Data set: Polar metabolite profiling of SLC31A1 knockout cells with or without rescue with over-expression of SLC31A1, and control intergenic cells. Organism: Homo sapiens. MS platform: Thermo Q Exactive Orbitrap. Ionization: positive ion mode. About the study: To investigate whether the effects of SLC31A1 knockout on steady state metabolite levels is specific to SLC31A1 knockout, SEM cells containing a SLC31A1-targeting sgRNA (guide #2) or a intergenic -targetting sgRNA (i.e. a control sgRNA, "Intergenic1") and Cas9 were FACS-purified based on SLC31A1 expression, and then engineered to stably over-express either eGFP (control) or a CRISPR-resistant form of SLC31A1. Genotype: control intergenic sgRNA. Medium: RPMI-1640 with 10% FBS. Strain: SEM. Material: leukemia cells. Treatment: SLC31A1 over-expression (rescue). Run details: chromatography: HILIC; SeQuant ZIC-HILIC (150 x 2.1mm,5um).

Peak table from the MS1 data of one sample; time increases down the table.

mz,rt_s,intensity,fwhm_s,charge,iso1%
84.964,1075,2.6e5,25,-,-
827.241,1075,2.3e5,10,-,-
738.812,1076,2.4e6,24,1,16
234.927,1076,9.0e5,29,-,-
835.758,1076,8.6e5,19,-,-
316.907,1076,6.7e5,29,-,-
908.748,1076,6.0e5,19,-,-
426.869,1076,5.7e5,24,-,-
929.761,1076,3.2e5,10,-,-
643.838,1076,2.4e5,16,-,-
294.873,1076,2.2e5,21,-,-
871.706,1076,2.1e5,19,-,-
834.286,1076,2.1e5,17,-,-
170.950,1078,6.2e5,30,-,-
84.911,1078,6.1e5,14,-,-
357.908,1078,5.5e5,24,-,-
550.838,1078,3.6e5,21,-,-
234.823,1078,2.5e5,14,-,-
340.855,1078,2.4e5,11,-,-
867.731,1078,2.0e5,10,-,-
235.080,1080,2.2e5,16,-,-
91.735,1080,1.9e5,30,-,-
209.126,1080,1.7e5,21,-,-
128.967,1081,5.4e5,32,-,-
128.970,1081,4.7e5,22,-,-
86.909,1081,3.1e5,13,-,-
140.971,1083,4.6e5,19,-,-
780.713,1084,7.7e5,10,-,-
128.994,1084,7.4e5,11,-,-
758.731,1084,4.8e5,6,-,-
128.936,1084,4.3e5,33,-,-
228.006,1084,3.3e5,13,-,-
128.972,1084,2.8e5,22,-,-
970.660,1084,2.0e5,10,-,-
94.930,1086,2.1e6,6,-,-
436.841,1086,2.1e6,11,-,-
608.777,1086,2.0e6,10,-,-
674.749,1086,1.5e6,11,-,-
546.803,1086,1.5e6,8,-,-
652.767,1086,1.2e6,10,-,-
524.821,1086,1.2e6,11,-,-
630.785,1086,9.9e5,10,-,-
175.119,1086,9.7e5,21,-,-
736.749,1086,7.9e5,8,-,-
692.786,1086,7.3e5,10,-,-
714.742,1086,6.9e5,8,-,-
714.768,1086,6.9e5,10,-,-
586.821,1086,6.8e5,11,-,-
820.732,1086,5.7e5,8,-,-
440.943,1086,4.7e5,19,-,-
842.714,1086,4.5e5,8,-,-
798.750,1086,3.8e5,8,-,-
776.768,1086,2.9e5,8,-,-
948.676,1086,2.7e5,6,-,-
754.785,1086,2.0e5,8,-,-
418.856,1088,2.4e6,10,1,5
440.838,1088,1.9e6,11,-,-
480.857,1088,9.6e5,11,-,-
502.839,1088,8.5e5,11,-,-
312.892,1088,8.0e5,13,-,-
608.803,1088,7.8e5,10,-,-
670.804,1088,6.6e5,10,-,-
144.921,1088,5.9e5,11,-,-
374.867,1088,5.8e5,11,-,-
564.839,1088,4.0e5,10,-,-
370.869,1088,3.9e5,11,-,-
732.804,1088,3.1e5,8,-,-
814.723,1088,3.0e5,6,-,-
796.687,1088,2.9e5,8,-,-
570.784,1088,2.7e5,11,-,-
686.777,1088,2.6e5,10,-,-
774.704,1088,2.1e5,6,-,-
518.787,1089,1.7e6,11,-,-
584.759,1089,1.5e6,10,-,-
268.902,1089,1.4e6,13,-,-
624.751,1089,7.3e5,10,-,-
540.795,1089,6.9e5,8,-,-
562.777,1089,6.6e5,11,-,-
690.723,1089,6.3e5,10,-,-
668.741,1089,5.8e5,10,-,-
228.910,1089,5.4e5,16,-,-
542.857,1089,5.2e5,13,-,-
396.874,1089,4.7e5,11,-,-
646.758,1089,4.6e5,8,-,-
624.777,1089,4.3e5,8,-,-
708.759,1089,3.8e5,8,-,-
602.795,1089,3.8e5,10,-,-
480.793,1089,3.7e5,10,-,-
332.875,1089,3.0e5,6,-,-
752.723,1089,2.9e5,8,-,-
226.910,1089,2.8e5,13,-,-
730.741,1089,2.8e5,6,-,-
730.714,1089,2.6e5,8,-,-
664.793,1089,2.5e5,13,-,-
586.758,1089,2.2e5,8,-,-
724.733,1089,2.2e5,8,-,-
336.872,1089,2.0e5,8,-,-
768.697,1089,1.9e5,6,-,-
144.880,1089,1.7e5,14,-,-
434.830,1091,1.3e6,10,-,-
346.851,1091,1.2e6,11,-,-
456.812,1091,1.1e6,11,-,-
452.815,1091,7.2e5,10,-,-
518.812,1091,4.6e5,11,-,-
558.831,1091,3.8e5,11,-,-
706.696,1091,3.7e5,8,-,-
684.715,1091,3.6e5,10,-,-
640.724,1091,3.6e5,8,-,-
520.785,1091,3.2e5,8,-,-
580.813,1091,2.9e5,6,-,-
662.733,1091,2.8e5,8,-,-
602.731,1091,1.8e5,8,-,-
494.768,1092,1.9e6,10,-,-
350.848,1092,1.7e6,11,-,-
240.886,1092,1.3e6,13,-,-
534.761,1092,1.1e6,10,-,-
600.733,1092,9.6e5,11,-,-
144.922,1092,7.0e5,13,-,-
243.981,1092,6.7e5,24,-,-
496.831,1092,5.6e5,11,-,-
496.766,1092,4.3e5,11,-,-
578.751,1092,3.9e5,8,-,-
468.789,1092,3.3e5,8,-,-
640.751,1092,2.9e5,8,-,-
556.769,1092,2.8e5,8,-,-
678.706,1092,2.8e5,14,-,-
412.848,1092,2.6e5,11,-,-
722.670,1092,2.6e5,8,-,-
144.974,1092,2.1e5,13,-,-
242.884,1092,1.9e5,13,-,-
702.752,1092,1.9e5,6,-,-
656.698,1092,1.8e5,8,-,-
156.042,1092,1.8e5,28,-,-
144.918,1092,1.7e5,13,-,-
202.892,1094,1.3e6,14,-,-
510.742,1094,1.2e6,11,-,-
450.804,1094,8.6e5,11,-,-
80.954,1094,7.5e5,21,-,-
472.787,1094,6.8e5,10,-,-
616.706,1094,5.9e5,10,-,-
430.795,1094,5.7e5,10,-,-
284.876,1094,5.5e5,13,-,-
144.932,1094,5.3e5,18,-,-
550.735,1094,4.9e5,11,-,-
512.805,1094,4.7e5,10,-,-
160.894,1094,3.9e5,6,-,-
512.741,1094,3.5e5,10,-,-
534.787,1094,3.3e5,10,-,-
352.846,1094,3.2e5,10,-,-
574.805,1094,3.1e5,11,-,-
368.820,1094,3.0e5,14,-,-
251.054,1094,2.7e5,32,-,-
596.787,1094,2.5e5,10,-,-
700.688,1094,2.5e5,6,-,-
552.733,1094,2.3e5,8,-,-
656.725,1094,2.1e5,8,-,-
618.769,1094,2.1e5,8,-,-
634.678,1094,2.0e5,10,-,-
618.705,1094,1.9e5,8,-,-
718.725,1094,1.8e5,8,-,-
444.770,1096,1.4e6,11,-,-
366.822,1096,1.3e6,11,-,-
328.866,1096,5.9e5,11,-,-
488.760,1096,4.8e5,11,-,-
244.884,1096,4.2e5,16,-,-
594.724,1096,3.7e5,10,-,-
632.680,1096,3.4e5,10,-,-
572.743,1096,3.0e5,10,-,-
362.825,1096,2.7e5,13,-,-
550.760,1096,2.5e5,10,-,-
612.762,1096,2.4e5,13,-,-
694.680,1096,2.1e5,8,-,-
634.742,1096,2.1e5,11,-,-
404.778,1097,2.0e6,11,-,-
382.796,1097,1.1e6,13,-,-
526.716,1097,8.0e5,11,-,-
466.778,1097,7.2e5,11,-,-
406.776,1097,6.7e5,11,-,-
528.779,1097,4.2e5,11,-,-
446.768,1097,4.1e5,11,-,-
422.750,1097,3.7e5,15,-,-
384.794,1097,3.6e5,11,-,-
428.821,1097,3.4e5,11,-,-
504.734,1097,3.2e5,13,-,-
566.709,1097,2.9e5,10,-,-
528.714,1097,2.8e5,11,-,-
590.779,1097,2.3e5,10,-,-
566.734,1097,2.2e5,11,-,-
610.699,1097,2.1e5,10,-,-
588.717,1097,1.9e5,10,-,-
628.735,1097,1.8e5,11,-,-
626.672,1097,1.7e5,10,-,-
300.811,1099,1.5e6,13,-,-
420.752,1099,8.8e5,13,-,-
340.804,1099,8.1e5,13,-,-
218.866,1099,7.9e5,16,-,-
260.857,1099,6.7e5,16,-,-
460.744,1099,5.9e5,13,-,-
344.840,1099,4.4e5,11,-,-
542.690,1099,4.2e5,11,-,-
360.814,1099,4.1e5,13,-,-
160.895,1099,3.7e5,16,-,-
482.752,1099,3.5e5,13,-,-
444.795,1099,3.5e5,11,-,-
256.860,1099,3.2e5,11,-,-
544.753,1099,2.6e5,10,-,-
462.742,1099,2.4e5,13,-,-
429.240,1099,2.3e5,34,-,-
648.654,1099,1.9e5,11,-,-
156.945,1099,1.9e5,23,-,-
544.689,1099,1.8e5,15,-,-
398.770,1100,5.2e5,13,-,-
276.831,1100,4.6e5,15,-,-
164.897,1100,3.6e5,18,-,-
266.152,1100,2.5e5,44,-,-
252.049,1100,2.5e5,32,-,-
520.709,1100,2.1e5,15,-,-
79.990,1100,1.9e5,29,-,-
302.809,1100,1.8e5,13,-,-
644.709,1100,1.8e5,8,-,-
606.753,1100,1.7e5,13,-,-
354.780,1102,1.1e6,13,-,-
314.787,1102,1.1e6,13,-,-
232.842,1102,8.3e5,15,-,-
180.871,1102,4.1e5,15,-,-
356.778,1102,4.1e5,13,-,-
436.726,1102,3.7e5,11,-,-
277.095,1102,3.1e5,31,-,-
476.719,1102,2.6e5,15,-,-
198.923,1102,2.3e5,24,-,-
400.768,1102,1.9e5,11,-,-
96.928,1104,2.0e6,19,-,-
210.089,1104,5.9e5,37,1,11
316.785,1104,4.2e5,11,-,-
234.840,1104,2.5e5,13,-,-
370.754,1104,2.5e5,11,-,-
376.788,1104,2.4e5,11,-,-
138.919,1104,2.3e5,23,-,-
460.770,1104,2.0e5,15,-,-
558.664,1104,1.9e5,13,-,-
232.040,1107,1.9e5,32,-,-
194.118,1123,3.6e5,33,-,-
372.830,1125,2.8e5,18,-,-
412.823,1125,2.5e5,13,-,-
250.892,1127,5.6e5,30,-,-
290.884,1127,5.5e5,25,-,-
356.856,1127,3.1e5,26,-,-
396.849,1127,2.2e5,25,-,-
88.076,1143,1.3e6,77,-,-
274.910,1153,6.6e5,38,-,-
168.946,1153,4.4e5,16,-,-
340.882,1153,3.3e5,8,-,-
380.875,1153,2.1e5,8,-,-
234.918,1155,7.3e5,38,-,-
343.145,1158,4.0e5,33,2,30
